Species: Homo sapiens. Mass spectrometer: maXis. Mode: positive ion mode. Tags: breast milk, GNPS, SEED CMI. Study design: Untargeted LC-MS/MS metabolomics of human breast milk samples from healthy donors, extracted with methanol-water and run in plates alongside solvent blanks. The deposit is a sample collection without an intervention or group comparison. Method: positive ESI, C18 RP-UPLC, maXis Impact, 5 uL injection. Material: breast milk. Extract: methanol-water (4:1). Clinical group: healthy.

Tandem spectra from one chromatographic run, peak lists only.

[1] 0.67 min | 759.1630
127.0390(8.0)
145.0485(5.8)
163.0584(7.5)
219.0222(4.9)
255.0153(5.9)
261.0218(11.1)
269.0161(6.3)
279.0391(68.2)
280.0420(7.7)
297.0614(7.3)
321.0487(45.3)
322.0578(12.6)
343.0760(5.1)
355.9936(9.1)
357.0176(6.8)
381.0829(5.9)
387.0067(8.4)
393.0762(8.9)
394.0729(5.7)
417.0464(37.9)
418.0643(4.9)
418.0970(7.1)
419.0488(16.0)
421.0428(5.7)
423.5164(7.1)
435.0599(66.5)
436.0569(10.3)
437.0449(24.3)
463.5489(5.0)
483.0979(100.0)
484.0985(24.2)
486.1219(6.6)
543.1222(6.1)
603.1456(70.2)
604.1523(29.9)
724.1935(5.0)

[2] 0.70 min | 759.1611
127.0377(6.4)
195.0205(6.6)
219.0292(5.7)
231.0100(5.9)
261.0284(16.8)
266.0638(6.3)
279.0383(36.8)
297.0505(14.6)
320.9953(8.1)
321.0469(82.9)
322.0744(5.5)
325.9722(6.1)
366.1006(6.9)
373.9927(5.6)
381.0588(5.4)
394.0663(6.0)
412.9723(5.9)
417.0476(49.0)
418.0417(7.5)
419.0404(14.4)
429.9574(5.8)
435.0587(43.9)
437.0616(11.4)
437.1198(5.3)
438.0628(6.6)
451.9892(5.8)
454.9312(6.2)
479.0587(7.4)
483.1044(100.0)
484.0997(11.8)
490.9966(5.9)
543.1234(9.7)
545.0078(6.4)
603.1440(42.6)
604.1569(11.5)
642.8176(6.1)

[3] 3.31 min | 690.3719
115.0885(7.8)
116.0845(6.4)
120.0640(6.0)
152.0819(6.4)
183.1489(14.5)
198.1260(22.0)
207.1054(6.2)
217.1431(7.5)
226.1197(65.5)
230.1110(9.9)
231.1011(8.8)
245.1266(6.4)
248.1331(12.7)
257.1238(27.7)
260.1020(10.3)
261.1102(9.6)
310.1393(6.7)
327.1666(14.0)
339.1690(8.6)
345.1773(100.0)
346.1798(14.4)
358.2033(6.0)
371.1447(6.1)
373.1881(19.4)
391.2311(7.5)
409.2664(12.8)
416.1660(8.2)
436.2693(11.0)
471.2627(7.1)
501.2528(24.2)
502.2454(12.3)
555.2977(12.8)
569.3351(6.4)
572.3516(10.9)
600.3180(34.1)
601.3172(10.8)

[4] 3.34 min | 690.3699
115.0846(8.9)
183.1504(7.4)
198.1270(17.1)
219.1206(5.4)
226.1183(100.0)
230.1115(7.0)
231.0951(9.4)
239.1141(10.0)
240.0954(5.9)
241.0969(8.0)
246.9759(5.8)
248.1258(8.7)
254.1481(7.3)
257.1248(10.0)
268.1650(5.4)
322.2924(5.7)
341.2198(7.2)
345.1757(50.5)
348.1985(5.7)
373.1936(14.7)
374.2240(7.5)
389.1668(9.5)
406.6603(7.0)
435.4062(6.9)
436.2581(20.5)
449.1043(5.8)
458.0300(6.0)
485.1917(7.3)
489.2798(6.3)
489.9049(6.9)
501.2476(6.1)
555.3037(5.9)
583.2779(11.4)
600.3221(9.0)
623.0359(5.7)
684.3678(6.7)

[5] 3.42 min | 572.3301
110.0718(37.3)
169.0957(6.2)
183.1494(100.0)
184.1517(11.7)
205.1208(9.4)
211.1431(52.4)
212.1464(7.7)
224.1122(6.5)
252.1080(33.0)
273.1419(8.1)
280.0969(7.0)
282.1810(12.8)
308.1788(10.0)
308.6877(10.4)
309.1864(8.0)
334.1935(7.6)
350.1688(6.1)
351.1802(7.2)
351.2154(8.5)
365.2054(44.4)
365.7051(16.5)
366.2068(9.3)
374.2211(6.0)
379.1694(21.8)
405.2193(12.9)
413.7235(17.3)
415.2550(10.7)
431.2088(6.8)
448.2289(22.4)
456.2683(12.4)
456.7751(10.0)
474.2534(12.0)
478.2996(19.2)
519.2673(32.4)
520.2717(10.7)
546.2990(8.8)

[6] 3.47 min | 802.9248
115.0885(6.2)
183.1521(7.6)
198.1230(11.8)
206.2175(6.6)
226.1181(68.2)
227.1195(10.2)
230.1129(13.9)
231.0904(14.1)
240.0997(10.2)
249.1224(9.0)
260.1051(7.9)
279.1925(6.1)
285.0912(6.0)
324.1802(9.9)
327.1685(19.1)
328.1577(24.0)
345.1784(100.0)
346.1755(24.4)
375.9306(6.3)
408.2624(6.4)
436.2548(30.4)
461.7532(8.3)
525.7726(6.3)
555.3035(6.9)
567.8173(6.7)
581.2769(12.6)
598.2914(6.3)
601.3033(6.0)
673.1536(8.9)
698.4236(7.6)
709.3332(10.7)
710.3354(7.4)
726.3549(9.2)
728.3450(8.5)
780.4202(9.8)
793.2490(6.3)

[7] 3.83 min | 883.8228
110.0714(41.2)
136.0752(55.9)
169.1331(85.5)
183.1503(100.0)
197.1278(65.9)
199.1788(56.9)
205.1182(99.4)
211.1446(77.2)
227.1749(69.4)
230.1128(78.7)
252.1069(67.5)
280.1657(85.2)
282.1809(61.2)
298.1760(60.2)
341.2177(64.3)
415.2582(39.1)
426.2328(70.2)
448.2305(99.8)
456.2739(39.2)
519.2670(52.7)
540.7929(61.7)
572.3305(78.6)
572.8326(43.6)
589.3165(68.0)
589.8213(44.6)
615.3569(45.6)
638.8555(57.2)
689.3760(38.4)
729.4042(94.1)
744.4047(39.8)
745.3967(43.3)
753.4114(43.6)
753.9122(38.7)
804.4331(77.5)
862.4747(85.2)
863.4835(55.9)

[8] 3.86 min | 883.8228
101.0707(37.3)
136.0758(30.8)
169.1352(61.9)
183.1478(48.2)
199.1804(58.5)
205.1176(90.6)
211.1431(54.1)
227.1735(100.0)
230.1121(43.2)
252.1097(45.9)
280.1687(61.1)
282.1830(56.5)
298.1754(42.7)
334.1849(31.4)
365.2041(45.9)
413.7382(35.6)
415.2510(29.6)
426.2310(54.3)
448.2312(40.4)
519.2729(34.7)
526.8009(50.0)
540.7945(32.1)
541.2957(30.9)
572.3277(86.4)
572.8303(68.7)
615.3710(31.5)
689.3815(41.0)
689.8798(32.2)
729.4064(67.6)
730.4007(34.8)
740.3829(36.9)
744.4084(40.7)
745.3957(36.5)
804.4355(46.1)
862.4721(59.1)
863.4810(31.6)

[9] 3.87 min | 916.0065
115.0882(2.9)
183.1475(5.1)
198.1250(4.9)
211.1440(4.7)
226.1191(33.3)
227.1191(5.5)
227.1764(3.5)
230.1141(5.4)
248.1242(5.8)
327.1642(5.4)
328.1521(6.5)
333.0608(2.3)
342.1834(2.7)
345.1775(100.0)
346.1817(11.4)
355.2334(3.9)
408.2612(3.0)
436.2543(6.7)
437.2583(2.1)
470.2445(6.7)
487.2679(2.8)
555.3119(5.5)
556.3096(2.7)
565.3658(3.3)
598.3006(3.6)
696.4098(4.4)
697.3704(6.2)
698.3726(2.0)
780.4249(9.4)
781.4231(2.9)
824.4642(3.2)

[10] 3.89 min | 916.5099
115.0886(5.7)
198.1223(10.0)
226.1184(49.2)
227.1187(3.4)
227.1714(4.2)
230.1116(11.3)
231.0981(3.1)
248.1277(11.2)
327.1655(10.8)
328.1514(11.2)
340.2060(3.0)
345.1761(100.0)
346.1789(20.1)
355.2313(8.8)
356.1899(4.7)
388.1695(3.0)
391.2373(2.4)
436.2535(15.0)
437.2699(2.6)
470.2408(5.6)
487.2395(2.5)
487.2635(2.7)
555.3149(9.8)
556.3130(2.7)
566.3801(2.9)
598.3046(6.9)
599.3019(2.7)
600.3063(2.6)
696.4184(3.3)
697.3708(9.3)
698.3751(3.7)
780.4225(9.6)
781.4184(5.4)
808.4017(3.2)
824.4771(3.4)
825.4544(2.7)

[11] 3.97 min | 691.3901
86.0946(15.6)
110.0695(38.0)
136.0766(40.3)
169.1333(32.9)
183.1496(59.7)
184.1524(19.2)
197.1272(28.8)
199.1796(100.0)
201.1250(18.4)
205.1160(37.2)
211.1438(34.3)
224.1151(20.8)
227.1757(75.3)
230.1109(22.7)
237.1376(16.0)
252.1064(33.8)
266.1196(17.9)
280.1669(66.7)
282.1818(25.5)
308.1569(17.2)
334.1882(30.0)
365.2067(17.3)
379.1685(20.8)
420.2358(17.4)
426.2354(22.0)
448.2289(35.6)
459.2712(20.5)
464.2220(20.3)
501.8121(22.5)
515.8011(20.7)
577.3032(19.7)
597.3286(31.4)
615.3545(20.8)
645.8607(17.8)
658.3740(22.9)
666.3525(16.0)

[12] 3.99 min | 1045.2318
132.0764(27.6)
169.1344(39.1)
183.1487(29.3)
197.1283(46.2)
205.1174(33.6)
226.0819(27.3)
230.1128(20.3)
243.1087(100.0)
280.1643(46.2)
298.1766(42.0)
372.1518(87.0)
408.2232(37.3)
415.2557(21.1)
426.2337(49.2)
448.2300(39.1)
485.2361(74.7)
572.3300(52.5)
572.8291(28.3)
598.3185(34.4)
644.8412(41.7)
687.3834(31.1)
687.8806(21.3)
701.3747(25.9)
701.8767(30.5)
711.3965(19.9)
729.4026(41.9)
740.3702(21.8)
782.9067(29.5)
783.4129(29.5)
784.9447(53.2)
785.4407(31.9)
862.4728(54.0)
863.4807(30.5)
933.5104(20.3)
987.0226(22.0)
996.0256(22.2)

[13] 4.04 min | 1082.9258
169.1315(59.0)
183.1490(36.8)
197.1281(40.2)
228.1328(41.0)
230.1134(40.9)
243.1088(38.1)
280.1671(41.5)
298.1758(69.8)
356.1917(43.2)
408.2236(49.5)
415.2544(46.2)
426.2348(78.6)
448.2314(53.9)
485.2350(76.8)
572.3281(68.6)
572.8289(38.0)
598.3208(66.3)
666.3612(38.4)
701.8741(37.1)
711.4034(62.8)
729.4046(53.5)
740.3766(49.5)
757.9184(41.0)
784.9431(100.0)
785.4383(85.3)
785.9476(43.2)
839.4498(62.9)
839.9485(51.0)
840.4474(46.1)
862.4755(87.4)
863.4780(51.2)
933.5195(41.1)
1043.5613(42.7)
1052.0577(39.4)
1052.5597(52.4)
1053.0613(38.2)

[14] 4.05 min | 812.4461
110.0726(43.9)
136.0762(47.3)
169.1321(76.3)
183.1467(73.7)
184.1514(23.6)
197.1283(46.0)
205.1199(45.9)
211.1076(23.5)
211.1446(69.2)
228.1306(34.9)
243.1143(26.1)
252.1097(36.1)
258.1086(38.3)
280.1672(100.0)
282.1812(41.2)
298.1758(37.1)
356.1980(29.8)
365.2036(30.0)
371.1968(36.6)
372.1532(23.6)
379.1732(35.9)
413.7264(40.8)
426.2361(36.9)
448.2260(38.1)
464.2244(36.1)
468.2075(26.9)
469.2085(22.8)
485.2342(41.5)
519.2628(36.0)
572.3283(45.0)
577.3060(42.6)
598.3138(50.1)
691.3500(39.4)
711.3993(36.7)
729.4138(54.7)
757.9180(31.0)

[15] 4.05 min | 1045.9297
169.1319(17.1)
197.1294(16.2)
200.1030(14.6)
201.0886(13.3)
218.1159(28.8)
226.1172(39.5)
233.1286(12.8)
272.1759(19.0)
300.1699(35.6)
325.1863(22.8)
354.1767(54.9)
369.1919(49.4)
387.2006(39.5)
414.2334(100.0)
415.2374(33.2)
453.2476(50.1)
468.2575(44.2)
550.3333(12.3)
552.3150(32.4)
553.3183(12.1)
613.3368(29.9)
613.8448(16.6)
614.3551(12.0)
662.8764(13.3)
663.3738(16.6)
857.0020(13.6)
873.5516(19.3)
889.5051(18.5)
889.9861(18.1)
906.5240(26.0)
907.0343(15.4)
955.5662(14.4)
956.0611(28.7)
956.5756(17.9)
965.5486(16.2)
1045.9390(18.0)

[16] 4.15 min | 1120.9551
199.1798(66.5)
227.1791(56.0)
243.1101(44.4)
280.1654(40.2)
298.1776(29.7)
341.2189(58.3)
408.2257(50.7)
415.2554(43.8)
426.2340(87.5)
448.2332(33.6)
464.2265(31.7)
469.2741(43.2)
485.2344(57.5)
572.3306(75.2)
572.8375(32.4)
598.3271(66.7)
599.3154(36.1)
711.4038(60.5)
729.4052(35.3)
740.3771(35.8)
757.9263(44.5)
784.9445(68.6)
785.4454(72.0)
814.4644(40.7)
814.9593(46.2)
824.4888(34.6)
862.4767(100.0)
863.4783(44.4)
866.9766(45.2)
895.9897(63.0)
896.4899(61.0)
896.9988(37.6)
1052.5909(32.7)
1108.5986(35.4)
1109.1036(38.5)
1120.9608(84.3)

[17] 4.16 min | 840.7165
136.0749(54.2)
169.1328(49.0)
183.1506(86.2)
197.1284(42.1)
199.1811(91.1)
205.1201(92.2)
211.1444(74.1)
227.1753(51.7)
228.1367(29.2)
230.1111(87.7)
252.1086(56.4)
280.1641(100.0)
282.1806(52.7)
298.1747(40.6)
334.1884(28.9)
341.2209(46.3)
365.2057(30.2)
372.1488(58.5)
379.1696(37.8)
408.2254(32.2)
426.2318(52.2)
448.2313(86.8)
450.2105(34.7)
456.2764(39.1)
464.2230(32.1)
470.2676(29.0)
485.2330(54.7)
577.3109(40.4)
598.3204(62.5)
691.3604(50.1)
711.4081(42.6)
729.4033(70.5)
730.3930(35.8)
757.9169(38.7)
758.4216(32.6)
814.4673(36.7)

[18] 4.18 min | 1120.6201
169.1328(37.7)
199.1806(75.9)
205.1171(44.4)
211.1437(34.9)
227.1734(71.7)
230.1159(45.5)
243.1095(55.7)
252.1095(45.3)
280.1660(47.8)
298.1773(53.1)
315.2041(37.1)
341.2167(45.9)
372.1524(44.6)
408.2234(36.5)
415.2542(40.1)
426.2380(67.7)
448.2274(38.8)
485.2346(43.4)
572.3318(62.8)
572.8331(37.7)
598.3197(81.0)
666.3588(45.8)
711.4064(42.1)
729.4075(41.6)
757.9202(35.5)
784.9379(86.9)
785.4429(72.3)
785.9407(43.3)
814.4601(72.4)
814.9571(43.4)
824.4871(41.2)
862.4805(100.0)
863.4807(43.0)
895.9828(54.0)
896.4937(54.0)
1120.6213(66.7)

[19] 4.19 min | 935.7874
157.1314(13.7)
169.1337(27.8)
200.1038(35.8)
200.1376(19.9)
201.0859(23.0)
218.1134(38.3)
226.1187(61.6)
226.1544(14.1)
227.1222(24.9)
228.1334(20.1)
233.1301(22.0)
243.1442(42.9)
282.1815(16.4)
323.1724(47.7)
324.1708(17.3)
325.1863(15.5)
354.1761(100.0)
414.2300(62.4)
415.2321(14.7)
453.2459(38.4)
552.3145(22.4)
605.3535(12.6)
613.3307(16.5)
613.8398(16.4)
663.3975(13.5)
711.0678(13.3)
711.4000(21.1)
728.4061(19.9)
772.7772(13.0)
812.4345(12.6)
873.5428(19.0)
889.5233(47.2)
890.0190(27.3)
890.5193(34.2)
905.4864(44.0)
906.4975(12.5)

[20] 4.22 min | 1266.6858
164.1066(16.4)
194.1162(21.0)
196.1342(21.8)
230.1151(15.7)
277.1921(33.9)
280.1656(16.9)
305.1883(33.5)
307.2043(37.7)
317.1825(30.5)
325.2053(16.1)
335.1951(33.6)
343.2148(19.6)
415.2486(22.4)
426.2375(48.6)
740.3915(16.9)
784.9438(23.5)
785.4508(38.6)
862.4707(44.7)
925.0177(17.1)
926.0226(17.2)
933.5229(30.8)
991.5298(16.2)
1006.5361(20.5)
1143.6521(38.0)
1144.6421(50.0)
1145.6484(21.1)
1184.3293(26.7)
1184.9878(17.7)
1194.3199(68.4)
1194.6573(72.5)
1194.9957(100.0)
1195.3162(51.5)
1254.3307(19.1)
1254.6840(20.0)
1260.6970(17.2)
1266.6763(21.3)

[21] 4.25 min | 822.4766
115.0866(16.0)
183.1474(13.3)
198.1230(11.0)
211.1439(8.5)
226.1197(77.2)
226.1517(27.2)
227.1228(30.4)
227.1564(7.3)
243.1448(20.6)
298.1596(7.0)
298.2138(8.9)
307.2115(7.7)
309.1586(10.8)
323.1693(15.4)
324.1743(7.0)
330.6812(8.4)
354.1766(42.4)
355.1810(9.7)
383.2052(22.6)
394.7159(7.9)
400.2299(24.8)
401.2375(13.3)
438.3091(7.1)
453.2442(7.6)
563.2870(7.0)
606.3256(17.4)
648.4539(13.8)
660.3498(100.0)
661.3530(32.9)
662.3591(10.5)
663.4296(9.9)
759.4114(23.8)
760.4172(10.5)
760.4852(8.4)
761.3954(9.4)
806.4200(11.6)

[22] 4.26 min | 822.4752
175.1203(8.3)
183.1499(8.0)
185.1309(25.1)
200.1383(11.1)
226.1167(31.3)
226.1548(19.2)
233.1233(6.3)
243.1485(11.9)
298.2090(6.0)
323.1700(26.1)
330.6771(9.7)
337.1498(6.4)
354.1771(23.2)
355.1790(6.6)
383.2035(17.4)
400.2324(15.4)
408.2297(7.1)
425.2561(7.3)
438.2326(6.3)
451.2747(7.1)
453.2627(10.6)
466.2974(6.4)
533.3146(7.0)
535.3538(8.9)
563.2925(6.6)
598.3044(6.1)
606.8221(6.5)
620.3953(6.6)
648.4421(10.0)
660.3469(100.0)
661.3469(29.9)
663.4173(11.8)
728.4201(7.7)
759.4128(22.6)
760.4162(14.1)
762.4596(5.9)

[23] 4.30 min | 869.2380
110.0712(20.9)
136.0756(35.0)
169.1326(33.8)
183.1490(48.9)
197.1298(29.3)
199.1791(79.1)
205.1183(73.6)
211.1447(47.6)
212.1020(22.5)
227.1759(100.0)
230.1133(33.4)
252.1088(33.9)
280.1653(82.4)
282.1801(32.3)
298.1763(39.6)
365.2039(34.6)
426.2323(37.2)
448.2291(37.3)
464.2275(25.8)
485.2371(20.3)
519.2656(27.7)
572.3282(39.2)
572.8304(27.6)
577.3088(24.3)
615.3605(18.7)
666.3608(25.3)
691.3499(24.4)
711.4013(33.9)
712.3914(19.2)
729.4029(58.0)
730.4067(22.2)
740.3685(22.2)
814.4607(26.7)
824.4825(22.6)
862.4777(50.1)
863.4875(22.4)

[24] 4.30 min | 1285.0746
157.1333(17.6)
183.1517(10.4)
185.1299(44.4)
197.1272(14.0)
211.1443(17.1)
226.1156(22.4)
280.2037(8.6)
282.1824(13.1)
295.1752(8.6)
298.2108(17.8)
310.1727(12.4)
323.1689(44.3)
324.1662(9.2)
325.1813(9.9)
367.2754(9.2)
395.2657(16.7)
414.2339(23.2)
436.2761(10.2)
438.2344(12.2)
620.3742(34.1)
889.5052(9.3)
905.4871(9.0)
995.0385(9.7)
1130.5721(12.1)
1185.3522(23.5)
1185.6729(52.0)
1185.9961(33.6)
1186.3196(33.1)
1186.6606(14.0)
1187.0382(9.1)
1223.0237(13.0)
1223.7129(11.8)
1225.6530(9.1)
1225.6980(10.8)
1226.6659(12.8)
1285.0710(100.0)

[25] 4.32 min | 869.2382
110.0713(33.6)
136.0756(57.0)
169.1327(56.2)
183.1484(75.5)
197.1286(38.7)
199.1812(96.2)
205.1184(92.8)
211.1442(49.6)
227.1753(94.3)
230.1131(41.6)
243.1089(27.1)
252.1092(47.9)
280.1658(100.0)
282.1800(39.3)
298.1773(39.8)
340.2562(25.2)
341.2167(25.0)
365.2061(35.7)
379.1717(24.4)
426.2378(35.8)
448.2309(60.3)
464.2259(26.3)
519.2645(26.0)
572.3302(41.8)
577.3109(26.3)
578.2676(25.2)
615.3607(25.9)
666.3574(28.0)
711.4113(33.3)
729.4042(55.5)
730.4080(30.9)
740.3744(31.5)
814.4627(29.2)
824.4866(29.0)
862.4781(63.8)
863.4825(32.6)

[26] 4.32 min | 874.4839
86.0966(18.9)
110.0733(11.7)
136.0748(12.7)
169.1328(10.7)
183.1500(33.3)
199.1809(76.6)
200.1835(13.2)
205.1187(26.7)
211.1443(21.6)
227.1754(100.0)
243.1088(12.7)
245.1615(9.2)
252.1096(15.1)
258.1064(11.8)
280.1647(33.4)
282.1779(12.6)
298.1754(12.0)
325.1874(15.5)
334.1843(12.1)
340.2578(12.2)
341.2179(9.9)
353.1841(9.4)
365.2003(12.3)
372.1423(12.7)
448.2266(19.6)
456.2727(10.4)
485.2351(14.4)
519.2664(9.8)
572.3261(21.3)
598.3331(11.7)
691.3490(9.5)
711.4019(17.6)
729.4053(19.8)
778.7564(11.3)
862.4798(17.8)
874.4769(11.1)

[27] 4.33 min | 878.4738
86.0947(10.3)
110.0724(14.6)
132.0749(6.9)
169.1363(7.2)
183.1491(25.4)
197.1286(9.8)
199.1799(100.0)
200.1423(8.0)
200.1818(17.4)
205.1212(19.1)
211.1088(7.9)
211.1420(18.1)
212.1008(8.2)
227.1747(48.3)
228.1367(12.5)
228.1763(16.4)
230.1129(8.5)
243.1079(23.4)
252.1092(11.4)
258.1105(11.4)
280.1667(14.3)
282.1797(8.0)
340.2611(15.9)
355.1296(14.0)
356.1912(10.4)
372.1507(11.1)
450.2011(9.8)
454.2947(10.2)
485.2343(16.3)
598.3121(9.3)
691.3572(8.3)
711.4052(8.1)
729.3992(7.4)
863.4667(10.0)
874.9771(10.0)
878.4617(9.6)

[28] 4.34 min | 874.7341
86.0974(21.9)
110.0706(36.6)
136.0718(15.3)
169.1328(13.7)
183.1451(20.6)
199.1806(100.0)
211.1446(32.6)
227.1801(85.5)
228.1349(31.7)
230.1110(15.5)
243.1126(15.6)
252.1052(15.7)
280.1638(19.8)
282.1837(15.5)
325.1873(19.7)
340.2636(14.6)
341.2140(19.9)
355.1225(18.0)
356.2023(14.5)
365.2062(13.3)
372.1510(16.1)
408.2300(16.2)
415.2479(14.6)
442.7409(13.8)
448.2294(27.4)
529.3018(17.7)
572.3413(14.9)
577.3196(20.0)
598.3218(16.7)
729.4025(29.6)
730.4043(15.7)
740.3765(13.9)
761.4334(14.2)
778.7504(17.5)
862.9998(13.4)
871.5084(18.1)

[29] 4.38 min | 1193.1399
126.0557(14.7)
138.0545(31.5)
140.0714(6.8)
144.0647(12.7)
145.0632(5.8)
168.0646(44.6)
186.0736(18.3)
204.0858(53.8)
205.1186(5.9)
252.1040(6.8)
325.1902(23.6)
326.1894(6.9)
337.1053(8.5)
366.1406(100.0)
367.1387(18.5)
396.2188(5.9)
397.2551(6.8)
407.1566(6.6)
426.2666(7.8)
509.3177(6.3)
514.2799(6.9)
565.3073(5.8)
569.2310(6.3)
589.3401(6.3)
622.3802(8.6)
658.3680(5.8)
731.2756(11.3)
780.4021(5.8)
905.5856(10.2)
1010.8301(6.9)
1120.8887(5.8)
1131.0999(7.3)
1137.8188(6.9)
1152.1941(7.4)
1155.1078(6.0)
1183.9731(6.3)

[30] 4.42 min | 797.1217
101.0690(10.2)
110.0734(10.0)
115.0871(9.8)
183.1491(18.6)
198.1248(7.2)
211.1443(20.0)
223.1556(10.2)
226.1200(100.0)
227.1227(17.2)
230.1160(17.9)
239.1103(10.5)
248.1210(10.2)
251.1513(14.9)
257.1284(6.6)
323.1719(13.0)
327.1700(7.1)
328.1506(8.2)
345.1753(87.8)
346.1803(28.0)
393.2598(8.0)
408.2610(11.2)
436.2561(41.0)
437.2502(6.4)
452.2894(8.4)
456.7856(6.4)
461.2864(18.5)
462.2870(9.1)
470.2401(6.3)
487.2689(7.0)
555.3134(6.8)
598.3022(11.5)
697.3769(6.3)
755.4335(6.5)
780.4209(9.7)
784.5200(7.0)
785.5079(9.0)

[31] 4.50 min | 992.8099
136.0754(79.0)
169.1331(100.0)
183.1498(48.1)
197.1285(97.6)
205.1167(83.9)
226.1186(36.5)
230.1126(41.9)
252.1077(49.2)
280.1667(84.2)
282.1798(73.0)
298.1781(56.9)
325.1867(78.7)
354.1839(33.7)
365.2044(47.7)
396.2228(44.9)
415.2563(35.7)
426.2361(38.6)
448.2245(54.8)
456.2811(43.6)
470.2735(34.6)
495.2959(50.7)
509.3074(44.3)
519.2703(32.9)
572.3322(43.7)
572.8294(31.0)
603.3433(33.7)
603.8470(46.2)
608.3779(77.0)
622.3885(45.2)
691.3510(31.9)
721.4598(67.0)
729.4025(46.5)
730.4002(34.6)
834.5391(37.9)
862.4775(56.6)
939.5397(37.9)

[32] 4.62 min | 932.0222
110.0716(56.4)
129.1042(38.3)
183.1466(43.7)
198.1201(27.3)
199.1084(32.9)
211.1433(88.1)
217.1346(36.3)
226.1201(48.7)
226.1504(44.8)
245.1283(23.5)
251.1515(21.6)
268.1278(20.4)
312.1925(17.9)
326.2083(60.3)
439.2837(28.2)
444.2368(38.9)
475.7822(51.7)
484.7881(64.0)
507.2227(49.8)
508.2272(22.4)
583.8353(31.8)
612.3656(31.2)
626.3894(23.3)
626.8740(20.2)
631.8845(22.7)
640.3754(100.0)
753.4390(49.8)
754.4678(28.8)
800.9489(17.9)
850.4622(18.9)
881.5349(36.3)
882.5557(20.7)
893.4842(24.0)
893.9794(20.9)
894.4854(17.6)
932.0218(47.2)

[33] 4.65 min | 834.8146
157.1363(16.0)
159.0894(18.8)
183.1476(52.3)
198.1227(17.3)
211.1420(27.2)
226.1177(94.0)
227.1177(17.7)
228.1222(12.1)
230.1146(30.3)
231.0977(13.5)
233.1295(23.6)
248.1244(23.6)
251.1511(18.4)
252.1131(14.0)
282.1848(14.4)
300.1792(12.5)
323.1715(17.2)
327.1637(12.7)
328.1491(26.4)
336.2127(11.9)
339.2027(13.9)
345.1768(100.0)
346.1776(26.1)
354.1829(25.4)
364.2338(28.5)
424.2436(18.2)
436.2512(33.8)
452.2878(16.1)
513.3318(14.0)
534.3941(13.0)
563.8189(13.9)
574.3638(12.2)
598.3038(13.2)
717.9084(12.0)
784.4987(12.2)
832.9733(13.2)

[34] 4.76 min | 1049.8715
157.1324(29.7)
169.1335(38.9)
183.1485(52.1)
185.1283(68.1)
197.1302(23.4)
198.1243(28.8)
205.1177(51.9)
211.1445(38.8)
226.1191(100.0)
226.1541(33.2)
233.1283(27.0)
243.1456(28.6)
280.1609(30.4)
282.1825(23.8)
298.2122(41.7)
323.1708(33.7)
325.1883(26.1)
354.1765(93.3)
355.1802(32.9)
365.2034(30.0)
436.2564(26.8)
453.2481(33.9)
572.3278(33.8)
572.8283(26.0)
604.8285(32.6)
717.4135(25.0)
729.4029(41.4)
784.4489(23.3)
862.4794(41.5)
863.4792(25.4)
889.5209(44.9)
890.0209(52.9)
890.5170(34.1)
905.4827(42.1)
906.4929(28.5)
1038.6174(37.1)

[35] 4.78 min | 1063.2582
183.1472(12.6)
185.1310(4.8)
198.1232(12.3)
211.1426(6.7)
226.1191(54.2)
227.1193(6.5)
230.1140(6.1)
231.0961(3.5)
248.1230(4.8)
282.1826(3.1)
323.1761(7.1)
324.2233(3.3)
327.1689(6.3)
328.1524(5.3)
345.1772(100.0)
346.1795(13.9)
354.1748(4.5)
356.1900(3.3)
408.2571(6.3)
426.2318(3.3)
436.2547(23.4)
437.2607(6.0)
453.2349(4.4)
470.2474(8.4)
487.2708(3.3)
536.3193(3.4)
555.3151(6.0)
598.2991(4.8)
697.3603(5.2)
780.4235(11.7)
781.4177(4.8)
856.4949(3.8)
862.4761(3.3)
879.4821(4.5)
1049.5590(3.2)
1050.5900(3.4)

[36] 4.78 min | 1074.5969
101.0707(4.5)
115.0858(5.1)
129.1015(5.5)
183.1497(17.8)
197.1313(4.3)
198.1219(15.9)
200.1416(4.7)
211.1449(17.5)
226.1187(71.5)
227.1214(11.5)
230.1184(6.9)
248.1241(9.8)
257.1215(5.4)
305.1578(7.7)
323.1715(14.2)
324.2288(4.0)
327.1671(12.6)
328.1487(5.4)
339.1997(4.3)
345.1783(100.0)
346.1775(19.8)
388.1622(6.5)
408.2592(12.2)
409.2598(4.2)
436.2570(45.2)
437.2556(10.9)
438.2380(6.5)
470.2431(4.6)
487.2332(4.1)
507.2173(5.4)
555.3085(10.0)
598.3000(12.5)
662.4280(4.7)
697.3680(6.1)
780.4238(21.6)
781.4239(9.0)

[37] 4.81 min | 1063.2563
115.0868(7.7)
146.1049(6.9)
183.1482(21.4)
186.1307(6.1)
198.1259(13.7)
211.1425(14.4)
226.1170(64.3)
280.1824(6.6)
282.1845(6.4)
296.1627(5.9)
323.1685(9.6)
324.2203(6.3)
325.1834(6.5)
339.2146(7.9)
345.1781(100.0)
346.1935(15.0)
365.2013(7.3)
371.1297(6.5)
395.2054(6.8)
436.2535(24.2)
437.2610(6.1)
453.2451(10.6)
460.2605(6.5)
470.2492(7.1)
510.2661(6.8)
535.3220(7.3)
555.3077(10.9)
598.3004(15.4)
730.4031(6.0)
780.4322(11.8)
781.4316(9.9)
879.4902(7.9)
902.9156(6.7)
1020.8380(7.1)
1046.5878(8.7)
1049.5664(7.3)

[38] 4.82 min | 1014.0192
115.0880(17.1)
183.1504(42.1)
197.1280(17.6)
198.1228(16.9)
199.1804(14.0)
211.1443(32.1)
226.1179(100.0)
227.1747(17.0)
228.1308(13.1)
243.1476(14.8)
257.1254(12.6)
309.1559(20.3)
323.1720(44.0)
325.1826(13.5)
327.1653(28.4)
345.1770(13.8)
354.1801(38.9)
355.1775(13.0)
355.2343(18.7)
426.2359(25.4)
436.2529(28.6)
453.2462(17.8)
511.2857(21.7)
565.3711(13.9)
572.3238(15.3)
598.3007(24.6)
624.3717(31.1)
663.4066(13.6)
696.4138(14.6)
697.3764(13.9)
729.4059(13.3)
812.4405(19.7)
862.4742(15.5)
890.0211(12.5)
946.5301(12.5)
952.5239(17.3)

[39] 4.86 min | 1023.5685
84.0455(14.3)
110.0763(10.6)
169.1333(15.1)
183.1488(28.6)
184.1534(11.3)
200.1363(10.7)
211.1425(33.7)
212.1454(10.5)
226.1188(93.2)
227.1200(26.8)
299.1760(13.1)
323.1698(50.1)
324.1755(11.7)
339.2007(14.5)
341.1826(10.7)
342.1803(10.3)
345.1745(10.3)
354.1769(9.1)
355.1865(12.5)
388.1653(9.8)
395.2505(10.3)
436.2569(45.6)
438.2345(100.0)
439.2399(23.3)
448.2263(10.1)
471.2477(12.2)
511.2912(12.5)
598.2970(10.2)
624.3805(19.3)
625.3660(9.5)
697.3598(9.6)
698.3674(11.8)
721.4390(9.1)
729.4144(9.8)
825.4302(8.8)
947.5435(10.1)

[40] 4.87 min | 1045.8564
115.0878(13.2)
129.1033(9.4)
170.1354(10.4)
183.1487(31.6)
185.1299(21.0)
197.1308(10.3)
198.1224(22.0)
211.1440(30.6)
226.1185(100.0)
226.1550(11.8)
227.1232(12.0)
228.1321(10.0)
243.1438(12.1)
257.1234(9.1)
280.1640(9.6)
323.1700(10.9)
324.1914(8.4)
325.1780(9.7)
345.1753(63.9)
346.1799(16.7)
354.1770(30.5)
408.2265(9.6)
436.2550(24.8)
437.2511(13.1)
438.2339(12.4)
453.2475(10.9)
470.2665(11.9)
533.3053(9.0)
552.3218(10.5)
555.3171(14.6)
598.3080(10.1)
604.8270(9.2)
658.3626(8.4)
697.3649(9.7)
780.4294(14.4)
863.4716(9.4)
